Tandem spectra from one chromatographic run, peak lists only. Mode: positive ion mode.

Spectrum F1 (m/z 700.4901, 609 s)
87.0483(34.81)
99.0846(34.69)
115.0782(44.34)
117.0947(97.10)
133.0887(39.46)
157.1252(59.72)
175.1374(71.32)
177.1153(28.94)
233.1792(60.47)
388.2424(32.25)
389.2523(43.95)
409.2694(30.04)
410.2623(29.67)
424.2699(34.92)
432.2659(30.53)
433.2716(33.70)
446.2818(29.31)
447.2960(46.39)
461.2935(36.99)
463.2851(27.00)
504.3299(33.22)
505.3351(53.85)
511.3337(27.97)
535.3455(26.75)
551.3444(31.63)
563.3759(39.07)
579.3762(29.56)
621.4151(37.98)
665.4351(30.16)
679.4557(36.78)
697.1279(50.32)
697.4629(58.88)
697.8036(52.76)
698.1354(71.68)
698.4515(100.00)
698.9616(75.81)

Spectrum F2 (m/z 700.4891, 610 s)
87.0492(41.06)
89.0640(22.54)
99.0837(47.77)
115.0797(36.78)
117.0949(100.00)
133.0891(24.62)
157.1248(46.12)
175.1359(47.51)
233.1779(27.86)
374.2269(24.62)
389.2518(52.84)
403.2486(27.24)
409.2661(31.19)
417.2681(26.20)
431.2839(24.54)
432.2660(23.32)
433.2745(22.63)
447.2938(70.89)
475.3007(25.42)
482.3185(25.33)
490.3167(31.89)
493.2992(27.34)
505.3326(51.27)
526.3447(24.45)
563.3754(36.69)
593.3880(25.94)
609.3741(29.69)
621.4205(33.80)
637.4152(25.25)
679.4549(40.97)
696.7966(35.73)
697.1305(33.97)
697.4632(53.79)
697.7990(35.10)
698.4531(66.26)
698.9655(71.64)

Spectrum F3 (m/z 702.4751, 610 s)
99.0850(7.81)
115.0792(4.21)
117.0949(10.15)
151.0891(3.32)
175.1348(5.84)
186.1270(3.00)
233.1761(4.31)
375.2321(3.34)
377.2161(3.14)
380.2459(3.22)
389.2508(5.36)
402.2581(3.08)
403.2495(4.82)
409.2610(3.06)
409.7709(3.56)
410.2596(3.81)
432.2744(4.05)
433.2773(2.99)
438.2918(3.38)
447.2921(8.05)
461.2906(5.47)
461.7962(3.29)
490.3127(3.96)
497.3201(2.89)
505.3344(6.41)
519.3376(3.23)
548.3569(3.20)
563.3748(5.42)
621.4185(5.61)
679.4583(4.32)
699.4713(14.14)
699.7200(12.32)
699.9741(12.15)
700.2277(7.75)
700.4737(3.60)
702.4747(100.00)

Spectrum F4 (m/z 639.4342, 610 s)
117.0951(12.58)
175.1365(5.16)
233.1772(4.04)
351.2267(4.09)
361.2220(4.91)
366.2292(7.25)
371.2427(4.66)
380.2488(4.42)
389.2501(11.19)
395.2551(6.13)
409.2698(6.53)
419.2630(5.81)
424.2730(7.43)
424.7762(5.10)
433.2817(4.32)
438.2865(4.00)
438.7924(6.00)
447.2955(11.57)
453.2940(5.22)
482.3209(4.32)
505.3331(12.21)
506.3452(4.82)
511.3370(4.04)
525.3531(4.07)
563.3718(9.35)
593.3858(6.11)
621.4182(7.14)
622.4151(4.11)
637.4352(5.58)
639.4337(100.00)

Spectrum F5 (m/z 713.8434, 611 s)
81.0369(18.01)
99.0850(19.73)
117.0949(60.21)
133.0909(15.65)
157.1255(29.10)
173.1003(15.65)
175.1356(37.99)
186.1275(17.44)
233.1774(23.93)
363.1998(27.03)
367.2235(28.00)
371.2420(15.31)
380.2476(24.00)
389.2552(35.11)
409.2679(18.14)
425.2624(24.76)
447.2957(45.73)
454.2859(15.31)
505.3334(53.37)
512.3264(18.82)
541.3464(16.35)
563.3768(26.07)
570.3718(15.93)
621.4240(36.96)
653.4141(25.39)
679.4619(26.76)
680.4591(15.65)
687.8027(26.68)
688.1292(17.80)
710.4831(58.54)
710.7284(65.67)
710.9813(44.07)
711.2366(31.37)
711.4691(95.26)
711.8050(100.00)
712.1415(74.12)

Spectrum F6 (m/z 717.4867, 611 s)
89.0643(5.28)
99.0844(9.66)
115.0811(5.32)
117.0951(12.61)
133.0910(5.50)
157.1064(6.40)
157.1251(7.64)
175.1358(9.98)
186.1278(5.74)
233.1768(4.94)
313.2035(4.76)
331.2103(5.20)
363.2010(5.42)
371.2432(4.60)
380.2480(6.40)
389.2544(5.34)
409.2711(6.92)
421.2465(5.26)
425.2643(7.80)
429.2810(4.68)
438.2932(6.70)
447.2935(15.37)
454.2860(6.76)
467.3138(7.68)
483.3087(9.46)
505.3365(8.34)
512.3256(6.98)
541.3457(6.52)
563.3758(9.78)
621.4196(13.72)
679.4604(7.76)
711.4561(5.48)
717.4852(100.00)

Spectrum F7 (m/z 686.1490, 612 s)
87.0487(34.62)
89.0657(35.89)
99.0848(55.81)
108.0911(29.64)
117.0950(86.23)
157.1256(56.05)
175.1374(100.00)
186.1275(34.99)
233.1756(45.61)
351.2213(28.49)
380.2433(28.74)
389.2508(52.64)
391.2331(37.28)
410.2581(31.42)
419.2653(28.22)
439.2829(34.11)
447.2912(66.16)
467.3138(31.93)
468.3013(51.46)
497.3219(47.63)
505.3394(42.02)
507.3158(29.37)
511.3377(28.10)
535.3483(27.98)
555.3686(37.79)
563.3741(44.82)
623.4014(28.22)
679.4644(44.31)
681.4407(47.27)
682.4459(28.34)
682.6976(46.61)
682.7866(45.73)
682.9484(65.77)
683.1246(57.32)
683.4481(56.45)
683.7906(34.86)

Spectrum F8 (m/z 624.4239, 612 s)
81.0362(2.04)
117.0958(6.79)
157.1250(2.06)
175.1386(3.51)
233.1766(2.51)
331.2126(2.67)
371.2417(2.79)
375.2336(4.37)
389.2516(7.21)
402.2610(4.21)
409.7694(2.16)
431.2835(2.46)
433.2780(3.86)
438.2921(3.09)
447.2961(7.03)
460.3010(3.95)
467.3086(3.42)
467.8196(2.21)
491.3192(4.14)
505.3342(7.48)
506.3385(2.52)
518.3449(2.28)
549.3607(4.03)
563.3740(3.36)
607.4014(4.93)
621.4184(8.98)
622.0256(3.74)
622.4210(3.48)
624.4238(100.00)

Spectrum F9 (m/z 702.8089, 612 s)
117.0950(14.56)
133.0897(5.10)
151.0886(6.89)
157.1245(4.48)
175.1351(9.01)
186.1284(5.62)
233.1757(6.21)
374.2328(5.88)
377.2149(7.00)
380.2458(6.28)
389.2522(8.57)
403.2488(5.05)
432.2700(5.99)
435.2588(5.73)
439.2804(4.45)
447.2950(9.91)
461.2913(9.28)
467.3075(5.20)
468.3038(4.57)
490.3118(5.64)
496.3268(4.71)
505.3344(10.05)
506.3353(4.80)
519.3387(7.57)
519.8387(4.59)
548.3586(6.37)
563.3766(7.49)
621.4180(6.20)
667.4277(4.92)
679.4628(8.39)
699.4729(11.87)
699.7245(21.79)
699.9734(13.39)
700.2249(6.92)
700.4825(5.76)
702.8086(100.00)

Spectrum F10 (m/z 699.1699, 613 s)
99.0855(29.47)
115.0787(23.93)
117.0947(53.86)
133.0896(32.28)
151.0894(20.65)
157.1093(20.91)
157.1245(25.95)
175.1357(52.73)
186.1274(27.59)
233.1786(35.50)
313.1991(30.00)
319.1754(18.04)
380.2506(19.60)
389.2522(36.08)
403.2512(28.44)
409.2685(24.51)
432.2692(23.93)
435.2555(19.80)
438.2921(30.59)
447.2932(50.39)
461.2936(33.91)
461.7948(21.04)
467.3090(21.44)
490.3086(27.20)
505.3350(49.54)
519.3395(33.86)
551.3400(18.76)
563.3771(40.99)
609.3858(18.10)
621.4186(38.82)
667.4294(22.09)
679.4572(43.60)
696.7932(81.49)
697.1298(100.00)
697.4645(78.96)

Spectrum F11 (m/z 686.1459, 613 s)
99.0855(28.76)
115.0789(42.82)
117.0953(89.50)
157.1257(35.01)
175.1363(100.00)
177.1159(30.54)
186.1274(38.92)
233.1770(47.49)
371.2429(32.96)
381.2437(27.76)
389.2486(68.07)
390.2563(27.66)
391.2314(33.25)
409.2681(35.74)
410.2579(29.79)
438.2889(42.75)
438.7914(25.98)
439.2745(46.19)
447.2953(80.47)
449.2716(44.14)
475.3064(27.83)
497.3164(47.02)
505.3305(55.42)
507.3128(33.25)
526.3443(48.97)
555.3647(26.90)
563.3734(59.03)
565.3595(28.59)
621.4146(53.81)
665.4458(28.49)
679.4614(28.30)
681.4366(47.95)
682.4553(44.31)
682.7863(36.96)
683.1279(35.84)
683.4591(30.74)

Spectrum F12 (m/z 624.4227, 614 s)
115.0812(2.41)
117.0954(4.56)
157.1256(2.55)
175.1364(3.99)
313.1996(4.32)
331.2108(2.69)
342.2189(2.12)
351.2233(2.69)
373.2410(3.05)
375.2386(3.64)
380.2437(2.66)
389.2507(6.87)
402.2623(4.17)
409.2679(2.72)
431.2863(2.86)
433.2756(5.33)
447.2926(7.20)
460.3034(2.42)
467.3143(3.08)
489.3169(4.24)
491.3188(4.44)
505.3316(5.16)
518.3457(2.08)
549.3607(3.31)
563.3735(6.36)
607.3920(3.51)
621.4192(7.88)
622.0284(6.43)
622.4197(4.56)
624.4229(100.00)

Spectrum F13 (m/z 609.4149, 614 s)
87.0490(3.33)
115.0789(1.81)
117.0947(4.94)
157.1084(2.40)
175.1378(1.90)
186.1259(2.70)
313.2058(2.57)
331.2068(3.40)
342.2248(1.90)
351.2262(2.39)
371.2444(3.16)
380.2494(4.91)
380.7488(2.39)
389.2515(8.69)
409.2682(5.34)
429.2831(1.81)
438.2923(6.28)
438.7924(2.07)
447.2957(7.84)
448.2957(2.42)
458.3073(2.21)
466.2981(1.87)
467.3080(4.90)
467.8088(2.19)
496.3354(1.88)
496.8273(1.88)
505.3328(6.24)
525.3597(3.02)
563.3810(5.34)
609.4138(100.00)

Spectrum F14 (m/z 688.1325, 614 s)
99.0845(6.38)
115.0787(6.71)
117.0952(10.88)
157.1258(5.82)
175.1360(7.40)
177.1134(5.70)
233.1792(4.66)
313.1984(4.61)
331.2088(5.63)
352.2162(4.74)
380.2449(6.95)
380.7498(4.58)
381.2396(5.81)
389.2507(11.15)
391.2352(5.32)
409.2661(8.17)
410.2580(8.34)
431.2755(4.51)
438.2886(6.57)
439.2781(8.97)
447.2906(13.13)
449.2738(7.33)
467.3044(6.75)
468.2997(7.28)
468.8003(5.59)
497.3259(6.28)
497.8225(6.58)
505.3353(9.48)
554.3698(5.03)
563.3743(8.85)
621.4197(9.56)
622.4199(5.96)
623.3943(9.34)
679.4591(8.52)
681.4498(5.73)
688.1332(100.00)

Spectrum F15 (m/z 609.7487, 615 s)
117.0937(3.94)
157.1254(2.13)
175.1360(3.33)
186.1292(1.79)
233.1746(2.77)
313.1999(2.60)
322.2099(1.82)
331.2086(2.20)
342.2225(1.98)
371.2422(2.37)
380.2456(3.74)
380.7509(1.99)
389.2512(8.24)
390.2597(2.09)
409.2657(4.07)
409.7674(2.58)
438.2868(2.18)
438.7874(2.08)
445.2747(1.95)
447.2944(10.37)
448.2968(2.56)
467.3069(3.63)
467.8109(2.71)
496.3284(4.13)
496.8311(1.83)
505.3345(5.91)
506.3402(1.93)
525.3555(2.60)
563.3697(4.82)
564.3777(2.12)
609.7484(100.00)

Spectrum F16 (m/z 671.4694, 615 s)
87.0484(30.42)
99.0851(37.16)
115.0791(29.88)
117.0948(73.93)
157.1262(36.87)
175.1340(51.51)
233.1758(35.91)
347.2039(31.57)
371.2438(27.25)
380.2463(38.65)
388.2461(43.19)
389.2511(71.19)
405.2483(37.28)
409.2704(41.82)
417.2630(34.11)
433.2750(32.52)
446.2892(44.04)
447.2925(100.00)
463.2883(36.01)
505.3329(81.84)
506.3362(30.42)
521.3312(45.51)
563.3744(68.12)
621.4174(57.57)
637.4083(40.55)
668.4468(47.63)
669.4326(79.83)
669.9344(67.58)

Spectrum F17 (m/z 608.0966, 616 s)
87.0507(16.86)
99.0848(17.07)
117.0957(58.74)
175.1359(31.42)
186.1251(34.99)
233.1774(24.19)
313.1974(27.03)
331.2114(32.25)
342.2220(19.06)
351.2246(20.10)
371.2442(16.97)
380.2479(33.50)
389.2526(87.01)
409.2688(39.06)
409.7733(17.38)
438.2891(39.06)
447.2906(100.00)
448.2971(28.05)
467.3101(38.11)
467.8086(28.05)
496.3300(17.18)
496.8298(16.54)
503.3281(17.07)
505.3357(70.07)
525.3489(23.67)
563.3743(43.97)
604.6614(16.44)
605.4012(18.43)

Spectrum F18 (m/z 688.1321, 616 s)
99.0846(5.33)
117.0935(9.93)
157.1070(5.09)
157.1266(4.38)
175.1341(6.72)
233.1754(4.48)
313.1985(6.09)
333.1883(4.73)
371.2441(4.57)
380.2466(4.96)
381.2436(4.70)
389.2516(11.15)
391.2318(5.62)
409.2725(8.49)
410.2573(10.36)
438.2911(7.73)
438.7920(4.68)
439.2800(5.07)
439.7790(4.42)
447.2935(12.67)
449.2768(5.47)
467.8082(5.57)
468.3041(5.02)
497.3236(10.24)
505.3320(8.48)
526.3442(6.56)
555.3629(5.34)
563.3732(8.48)
565.3554(7.00)
621.4188(8.96)
623.3973(6.60)
679.4577(7.46)
680.4595(5.89)
681.4381(5.79)
686.4506(4.73)
688.1326(100.00)

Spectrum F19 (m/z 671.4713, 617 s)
87.0484(48.34)
99.0840(44.46)
115.0787(47.17)
117.0953(100.00)
133.0890(42.99)
157.1235(36.38)
175.1359(75.88)
233.1752(29.66)
313.1990(29.66)
347.2081(33.67)
380.2523(33.18)
389.2517(87.06)
405.2441(39.01)
409.2685(42.99)
417.2623(48.44)
417.7657(34.16)
438.2831(34.25)
446.2883(41.33)
447.2929(74.90)
463.2907(49.90)
467.3064(37.26)
475.3088(44.36)
504.3264(59.72)
505.3332(80.08)
521.3257(40.84)
563.3766(69.43)
579.3707(32.98)
621.4182(75.88)
637.4111(45.24)
668.4487(33.67)
669.4375(59.33)
669.9307(43.87)

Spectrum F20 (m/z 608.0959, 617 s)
87.0498(16.42)
117.0956(52.93)
157.1280(17.29)
175.1359(36.74)
186.1266(24.89)
233.1767(18.15)
255.1581(18.26)
313.1998(45.65)
331.2139(28.27)
351.2232(22.28)
371.2414(20.98)
380.2482(30.66)
380.7527(19.57)
389.2502(95.12)
409.2676(50.00)
409.7650(23.36)
438.2856(38.04)
438.7875(24.67)
447.2939(100.00)
448.2987(27.27)
467.3106(62.94)
487.3260(23.27)
496.3283(40.87)
496.8271(18.15)
505.3333(76.86)
506.3418(21.85)
525.3513(19.68)
554.8758(15.65)
563.3781(75.63)
564.3772(37.60)
605.4080(21.08)

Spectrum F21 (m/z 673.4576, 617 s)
99.0859(4.27)
117.0944(11.13)
157.1248(4.79)
175.1359(8.66)
233.1754(4.70)
313.2004(5.27)
331.2123(4.25)
371.2420(4.25)
380.2439(6.03)
388.2416(7.94)
389.2515(8.11)
405.2452(6.61)
409.2692(6.61)
417.2635(6.65)
438.2903(5.82)
446.2867(9.16)
447.2932(10.62)
467.3083(5.63)
475.3084(6.78)
504.3280(6.09)
505.3348(10.93)
521.3304(5.63)
525.3496(4.41)
533.3497(4.85)
562.3621(4.45)
563.3734(10.03)
579.3707(5.80)
621.4150(6.83)
637.4111(4.88)
669.9314(5.32)
671.6880(6.96)
673.4559(100.00)

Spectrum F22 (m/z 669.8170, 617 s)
87.0485(40.72)
99.0850(38.72)
115.0779(32.64)
117.0961(100.00)
157.1252(33.23)
175.1358(50.29)
233.1778(43.02)
313.1995(41.11)
331.2086(35.23)
371.2395(38.33)
380.2472(52.00)
388.2445(52.20)
389.2502(62.45)
405.2487(47.31)
409.2686(42.92)
409.7708(29.54)
417.2622(42.21)
433.2783(31.45)
438.2866(42.63)
446.2847(53.08)
447.2914(82.62)
463.2885(65.48)
467.3107(48.51)
475.3044(47.61)
504.3293(44.51)
505.3338(76.76)
521.3399(30.15)
533.3489(35.33)
562.3690(35.33)
563.3764(63.67)
579.3665(41.02)
621.4163(56.69)
637.4131(50.49)
667.4442(32.54)
667.7810(38.23)
668.1101(41.11)

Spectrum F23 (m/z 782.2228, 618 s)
87.0491(14.11)
99.0846(13.90)
117.0949(38.53)
157.1065(14.94)
157.1254(23.72)
175.1352(31.01)
186.1268(13.17)
233.1750(18.75)
351.2265(13.35)
371.2419(13.13)
380.2463(15.15)
389.2498(22.53)
409.2691(26.95)
438.2896(33.79)
438.7910(19.32)
447.2921(27.78)
467.3110(43.75)
467.8098(21.19)
496.3291(34.47)
496.8350(13.11)
505.3335(31.42)
525.3529(29.08)
525.8552(16.00)
554.3740(21.89)
554.8710(13.44)
563.3766(28.20)
583.3945(17.83)
583.8925(12.52)
612.4109(12.44)
621.4177(27.17)
679.4589(35.01)
680.4652(15.12)
737.4984(33.20)
738.5044(16.65)
780.1863(73.78)
780.5226(100.00)

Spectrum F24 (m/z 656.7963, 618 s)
99.0848(38.06)
115.0800(39.58)
117.0934(100.00)
157.1264(52.15)
175.1364(53.76)
205.1467(30.15)
233.1778(48.12)
313.2008(48.12)
331.2100(30.52)
361.2208(40.45)
389.2499(60.06)
395.2571(36.94)
395.7561(30.03)
409.2686(42.21)
419.2630(53.12)
424.2757(34.67)
431.2790(29.91)
438.2853(46.24)
447.2914(92.48)
453.2932(46.36)
477.3051(67.19)
482.3158(37.43)
491.3127(29.39)
505.3365(87.21)
535.3434(37.30)
563.3788(75.24)
593.3842(47.12)
621.4145(73.39)
651.4383(53.27)
653.4382(31.27)
653.7831(31.79)
654.1147(31.54)

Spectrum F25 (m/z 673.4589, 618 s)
117.0963(12.64)
133.0904(5.27)
157.1252(5.93)
175.1357(9.60)
313.1982(4.48)
331.2085(6.33)
347.2061(5.38)
371.2419(5.09)
380.7484(4.52)
388.2461(7.03)
389.2529(11.32)
405.2476(7.23)
409.2701(4.87)
417.2669(8.02)
438.2901(8.61)
446.2883(7.76)
446.7907(5.44)
447.2939(16.59)
463.2859(5.42)
467.3097(8.98)
475.3115(7.49)
477.3049(4.76)
504.3312(7.61)
505.3384(10.56)
521.3322(6.66)
533.3515(5.80)
533.8521(4.52)
562.3694(5.21)
563.3765(12.21)
579.3743(5.14)
621.4214(10.25)
637.4045(6.04)
670.4349(5.55)
673.4575(100.00)

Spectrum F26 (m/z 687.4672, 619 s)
87.0505(5.05)
99.0844(6.58)
117.0942(13.71)
133.0900(5.07)
157.1263(7.06)
175.1373(5.16)
177.1178(7.71)
186.1312(5.52)
233.1747(4.87)
313.1980(4.92)
333.1888(5.95)
351.2256(5.80)
371.2431(5.91)
381.2364(6.58)
389.2519(9.72)
391.2349(5.68)
410.2585(6.56)
438.2915(5.07)
439.2849(8.39)
447.2939(13.94)
449.2726(5.57)
467.3080(5.16)
468.3056(6.20)
496.3296(8.79)
497.3207(12.72)
497.8191(5.61)
505.3371(9.06)
507.3138(7.40)
555.3644(6.81)
563.3729(7.65)
584.3857(6.09)
621.4185(8.66)
679.4576(9.81)
681.4399(8.66)
685.9461(9.09)
687.4637(100.00)

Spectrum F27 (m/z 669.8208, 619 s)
87.0483(39.43)
99.0838(34.28)
115.0802(51.37)
117.0951(97.12)
133.0905(48.63)
157.1255(31.42)
175.1366(70.95)
233.1769(37.28)
313.2019(43.02)
331.2097(32.98)
347.2088(33.33)
351.2293(33.57)
380.2487(42.77)
388.2459(40.38)
389.2507(79.59)
405.2444(45.41)
409.2685(48.27)
417.2643(40.99)
438.2918(53.52)
446.2892(37.87)
447.2925(90.92)
463.2914(48.97)
475.3026(50.05)
496.3332(35.84)
504.3226(31.54)
505.3317(61.52)
533.3524(40.75)
554.3723(31.91)
563.3751(75.15)
579.3722(42.77)
621.4182(73.10)
637.4162(55.32)
667.4460(78.37)
667.7809(100.00)
668.1168(82.81)

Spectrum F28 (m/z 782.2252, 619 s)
99.0845(21.30)
115.0790(26.25)
117.0947(54.93)
157.1073(19.03)
157.1257(40.87)
175.1356(56.40)
186.1279(38.06)
215.1483(18.71)
233.1782(37.11)
273.1896(19.43)
313.2013(29.08)
371.2430(22.71)
380.2480(39.77)
380.7524(18.40)
389.2516(41.50)
409.2668(51.90)
409.7708(25.88)
438.2897(52.00)
438.7951(25.93)
447.2917(49.39)
467.3100(65.09)
467.8117(35.74)
496.3302(60.30)
496.8351(28.86)
505.3370(55.66)
525.3516(40.60)
525.8539(33.35)
554.3700(41.02)
563.3759(30.98)
612.4153(27.22)
621.4144(46.00)
679.4586(54.35)
737.5023(51.61)
738.5091(20.75)
780.1934(61.33)
780.5249(100.00)

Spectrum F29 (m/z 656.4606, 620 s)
99.0863(32.84)
117.0953(97.85)
157.1257(30.88)
175.1358(72.36)
186.1293(29.20)
233.1754(37.67)
331.2120(29.10)
361.2206(62.45)
366.2347(35.01)
380.2491(45.92)
389.2535(79.35)
395.2526(30.49)
419.2635(67.14)
424.2750(66.26)
433.2794(28.42)
438.7902(29.00)
447.2960(100.00)
453.2950(40.11)
453.7977(32.25)
477.3013(59.86)
482.3156(27.64)
496.3318(33.91)
505.3374(82.52)
511.3366(30.98)
511.8394(29.88)
525.3475(30.88)
535.3448(48.29)
563.3765(79.83)
593.3884(49.27)
621.4168(79.64)
622.4218(30.69)
651.4326(63.92)

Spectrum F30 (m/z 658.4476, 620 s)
117.0959(6.11)
175.1373(3.86)
186.1254(3.74)
313.2025(2.97)
331.2117(3.33)
361.2208(2.59)
371.2416(3.79)
380.2473(2.55)
389.2534(6.79)
395.2521(4.32)
409.2672(4.34)
409.7686(2.77)
419.2625(5.75)
424.2743(5.26)
424.7744(2.71)
438.2891(2.84)
438.7873(2.53)
447.2935(7.84)
453.2918(4.27)
453.7907(2.46)
467.3096(2.99)
477.3022(3.99)
482.3150(5.49)
496.3281(3.07)
505.3342(5.30)
511.3353(3.55)
535.3450(3.06)
563.3795(5.22)
593.3854(2.84)
621.4186(6.19)
651.4300(6.25)
658.4476(100.00)

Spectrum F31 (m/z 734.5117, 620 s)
81.0356(19.26)
87.0484(34.89)
89.0656(23.95)
99.0854(57.28)
115.0801(30.10)
117.0951(100.00)
133.0896(25.12)
157.1263(36.74)
175.1354(62.84)
177.1145(27.56)
186.1283(19.65)
233.1780(32.93)
363.1993(24.44)
380.2530(19.95)
389.2552(38.72)
425.2594(20.14)
438.2906(27.76)
447.2956(49.07)
483.3110(24.15)
483.8087(19.17)
505.3314(40.77)
537.3248(24.24)
549.3611(18.77)
563.3774(30.10)
621.4174(33.52)
653.4115(34.01)
679.4676(27.76)
711.4464(21.90)
730.8254(31.67)
731.1574(69.78)
731.4880(67.24)
731.8234(53.76)
732.0039(19.75)
732.1618(19.65)
732.4944(28.54)
732.7413(25.51)

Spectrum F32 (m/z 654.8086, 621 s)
99.0852(27.29)
115.0804(20.84)
117.0951(55.91)
157.1080(19.40)
175.1358(28.59)
361.2220(16.37)
366.2296(16.04)
371.2412(25.32)
380.2519(16.50)
389.2520(56.93)
395.2518(22.16)
409.2713(25.37)
419.2632(27.29)
424.2747(40.11)
438.2913(29.00)
438.7901(16.56)
447.2928(52.34)
453.2948(37.67)
467.3135(23.54)
477.3011(33.79)
482.3208(20.31)
505.3372(53.91)
535.3474(28.54)
549.3609(15.45)
563.3747(40.36)
593.3903(27.10)
621.4186(24.78)
651.4332(41.94)
651.6871(31.23)
651.9454(96.53)
652.1957(100.00)
652.4423(83.89)
652.6975(31.96)
652.9415(32.01)
653.1927(25.32)

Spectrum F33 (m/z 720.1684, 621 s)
87.0488(28.12)
99.0851(47.22)
115.0802(27.27)
117.0953(100.00)
133.0902(33.25)
157.1254(49.85)
175.1363(80.18)
233.1804(34.30)
313.2013(40.82)
361.2237(20.57)
389.2500(35.57)
405.2447(24.87)
417.2601(23.19)
419.2628(28.76)
424.2800(25.81)
432.2777(31.91)
433.2789(22.67)
435.2664(21.83)
447.2936(32.01)
477.3027(20.89)
489.3170(22.77)
490.3137(25.49)
505.3373(36.84)
548.3501(31.18)
563.3835(29.81)
621.4133(31.91)
665.4468(24.45)
679.4606(28.86)
699.9714(27.39)
716.8114(66.65)
716.9894(21.09)
717.1478(69.04)
717.4861(45.34)

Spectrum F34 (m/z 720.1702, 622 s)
87.0488(27.08)
99.0849(39.60)
115.0796(35.55)
117.0953(100.00)
133.0907(26.88)
151.0886(32.96)
157.1069(24.68)
157.1266(30.66)
175.1355(52.83)
186.1276(24.12)
233.1769(43.29)
373.2373(23.39)
377.2141(26.51)
389.2536(46.14)
417.2606(22.74)
424.2719(25.05)
438.2921(34.72)
447.2912(39.04)
461.3030(23.85)
467.3109(23.21)
490.3117(32.23)
493.2954(33.33)
505.3371(38.67)
519.3376(25.05)
548.3592(25.15)
563.3788(44.38)
579.3721(23.67)
621.4133(42.09)
623.3928(24.30)
667.4183(26.88)
679.4605(42.92)
709.4681(23.94)
716.4797(41.80)
716.8167(51.27)
717.1492(37.30)
717.4899(27.25)

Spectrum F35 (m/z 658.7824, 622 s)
99.0841(5.39)
117.0951(10.10)
157.1256(4.45)
175.1352(5.55)
186.1284(6.14)
313.2039(6.79)
361.2219(6.29)
366.2295(5.23)
380.2488(4.63)
389.2528(11.88)
395.2523(5.88)
409.2684(8.51)
419.2624(10.28)
424.2761(8.21)
431.2846(5.33)
438.2877(7.86)
447.2937(13.48)
453.2936(10.88)
467.3125(5.33)
477.3056(6.83)
482.3146(8.15)
482.8192(5.71)
505.3322(8.29)
511.3338(4.95)
535.3451(6.21)
540.3517(5.79)
563.3824(10.24)
607.4062(4.34)
621.4219(9.25)
651.4269(9.55)
658.7817(100.00)

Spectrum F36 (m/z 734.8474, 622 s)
99.0857(50.24)
115.0802(40.14)
117.0946(100.00)
133.0897(35.25)
157.1244(47.22)
175.1356(76.81)
177.1165(26.39)
186.1270(36.35)
226.9573(25.73)
233.1764(42.24)
313.2016(25.95)
331.2132(29.59)
389.2512(49.22)
396.2412(31.15)
425.2658(31.59)
438.2926(26.39)
447.2936(57.67)
454.2844(29.71)
467.3113(30.37)
483.3067(39.92)
483.8040(36.13)
505.3398(74.17)
512.3286(26.83)
537.3271(35.69)
541.3467(26.05)
541.8491(34.59)
563.3768(42.24)
570.3611(26.39)
621.4205(52.64)
653.4103(29.93)
679.4559(65.87)
711.4486(26.27)
731.1501(67.38)
731.4861(76.81)
731.8231(50.54)
732.1628(30.27)

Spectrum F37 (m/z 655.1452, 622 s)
99.0851(19.93)
117.0951(43.48)
175.1364(27.15)
233.1774(13.99)
313.1994(14.23)
361.2198(21.98)
375.2395(13.64)
380.2509(21.39)
389.2529(23.06)
409.2649(22.94)
419.2621(24.44)
424.2772(17.66)
424.7692(14.36)
431.2789(13.76)
447.2964(39.82)
448.2992(17.30)
453.2954(30.52)
453.7943(15.67)
467.3148(15.98)
477.3080(21.62)
482.3161(18.43)
482.8205(14.05)
505.3349(42.11)
511.3355(18.74)
563.3783(35.13)
593.3870(23.96)
621.4126(29.37)
651.4309(30.52)
651.6943(18.02)
651.9470(69.53)
652.1938(100.00)
652.4426(93.75)
652.6966(36.99)
652.9360(37.55)
653.1800(17.54)
653.4362(17.83)

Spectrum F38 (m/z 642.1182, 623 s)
99.0862(43.72)
117.0952(72.39)
157.1247(46.17)
175.1345(53.54)
186.1284(51.24)
233.1786(34.66)
373.2412(40.50)
375.2380(59.82)
380.2405(43.88)
389.2517(100.00)
402.2610(62.88)
409.2685(40.50)
431.2787(48.63)
433.2762(48.15)
447.2924(97.39)
460.3018(51.24)
467.3130(58.74)
489.3237(44.64)
491.3232(49.84)
505.3361(88.33)
549.3592(78.38)
563.3755(74.87)
607.4005(62.60)
621.4167(65.82)
638.6603(38.65)
638.9124(50.48)
639.1740(51.69)
640.4079(96.62)

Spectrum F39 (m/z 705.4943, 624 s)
99.0846(33.11)
115.0803(54.88)
117.0936(100.00)
157.1269(49.24)
175.1351(77.73)
177.1153(29.10)
186.1272(36.04)
233.1787(50.29)
361.2229(37.70)
380.2463(50.78)
389.2530(63.04)
409.2679(30.15)
410.2587(38.99)
438.2878(39.11)
439.2805(35.82)
446.2900(34.74)
447.2919(57.96)
449.2726(28.98)
467.3073(36.28)
468.2998(40.87)
491.3177(28.74)
497.3217(49.24)
504.3296(30.98)
505.3337(42.41)
549.3606(29.20)
563.3749(41.82)
565.3560(35.23)
621.4202(39.58)
623.4028(29.81)
679.4586(37.33)
681.4449(41.70)
702.1420(40.04)
702.4745(67.72)
702.8086(47.95)

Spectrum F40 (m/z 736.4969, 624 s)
99.0844(4.28)
115.0787(3.58)
117.0949(14.90)
157.1066(3.24)
157.1261(4.28)
175.1356(7.07)
186.1275(3.91)
215.1494(3.58)
233.1770(5.11)
367.2197(3.61)
371.2418(3.43)
380.2533(3.98)
389.2523(3.74)
396.2415(3.78)
409.2652(4.11)
421.2443(3.51)
425.2637(3.21)
425.7707(3.51)
438.2900(3.67)
447.2986(5.71)
454.2853(3.94)
467.3109(4.62)
483.3049(5.40)
505.3358(5.95)
512.3242(4.18)
541.3452(4.82)
541.8432(3.52)
563.3748(6.12)
570.3668(4.10)
595.3613(3.34)
621.4142(6.04)
628.4118(3.52)
679.4572(5.48)
711.4486(4.85)
733.4886(3.65)
736.4956(100.00)

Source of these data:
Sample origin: Mus musculus
Mass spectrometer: impact
Latitude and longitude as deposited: 32.84 N, 117.26 W
Method: LC-MS C18 positive ESI, maXis Impact
Infection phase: pre
Health: Chagas disease (infected)
Extract: 50% methanol
Time: day 0 post-infection
Treatment: Trypanosoma cruzi infection (CL+Luc)
Material: feces
